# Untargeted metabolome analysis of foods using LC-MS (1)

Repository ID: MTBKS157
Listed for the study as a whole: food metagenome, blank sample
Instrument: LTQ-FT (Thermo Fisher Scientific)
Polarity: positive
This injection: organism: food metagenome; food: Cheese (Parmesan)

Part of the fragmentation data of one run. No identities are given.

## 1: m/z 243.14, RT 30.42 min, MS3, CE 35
[129.019, 999] | [140.946, 34] | [197.116, 336] | [225.163, 227]

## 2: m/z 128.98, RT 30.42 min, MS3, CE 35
[83.947, 999] | [101.002, 61] | [111.086, 37]

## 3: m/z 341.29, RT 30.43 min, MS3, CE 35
[197.154, 52] | [210.112, 249] | [323.305, 999] | [324.390, 66]

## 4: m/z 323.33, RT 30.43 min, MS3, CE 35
[195.195, 84] | [252.294, 77] | [306.362, 999]

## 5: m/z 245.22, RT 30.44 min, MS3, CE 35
[129.518, 161] | [130.374, 58] | [147.013, 999] | [148.050, 877] | [195.233, 48] | [198.001, 46] | [227.017, 122] | [228.141, 963]

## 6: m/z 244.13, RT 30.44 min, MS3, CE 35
[83.812, 45] | [129.967, 36] | [146.933, 999] | [199.226, 35] | [226.165, 51] | [227.088, 778]

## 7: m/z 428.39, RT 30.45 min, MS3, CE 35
[272.172, 481] | [280.276, 66] | [281.243, 161] | [283.167, 82] | [284.482, 45] | [297.187, 37] | [300.131, 999] | [411.393, 569] | [412.373, 82]

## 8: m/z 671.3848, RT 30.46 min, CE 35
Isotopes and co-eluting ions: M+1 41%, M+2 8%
[226.120, 60] | [244.196, 166] | [255.156, 137] | [272.098, 310] | [283.220, 92] | [300.043, 437] | [354.227, 265] | [355.252, 285] | [372.235, 185] | [411.313, 227] | [428.306, 999] | [636.499, 99] | [653.177, 75] | [654.455, 224]

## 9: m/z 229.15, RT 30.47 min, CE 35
[69.894, 71] | [115.940, 999] | [183.128, 53]

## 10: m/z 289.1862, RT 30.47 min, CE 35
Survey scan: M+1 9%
[112.963, 41] | [114.946, 62] | [116.032, 162] | [158.044, 73] | [175.091, 999] | [229.145, 233] | [230.182, 260] | [255.213, 143] | [271.240, 343] | [272.181, 106]

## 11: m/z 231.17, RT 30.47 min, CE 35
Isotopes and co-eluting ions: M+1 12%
[71.996, 156] | [85.917, 947] | [117.980, 59] | [131.944, 125] | [185.018, 999] | [186.822, 37] | [202.801, 90] | [213.062, 888] | [222.199, 87]

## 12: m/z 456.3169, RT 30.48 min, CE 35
[197.109, 49] | [213.090, 31] | [229.112, 68] | [282.811, 30] | [323.364, 216] | [324.361, 65] | [341.255, 999] | [438.096, 63]
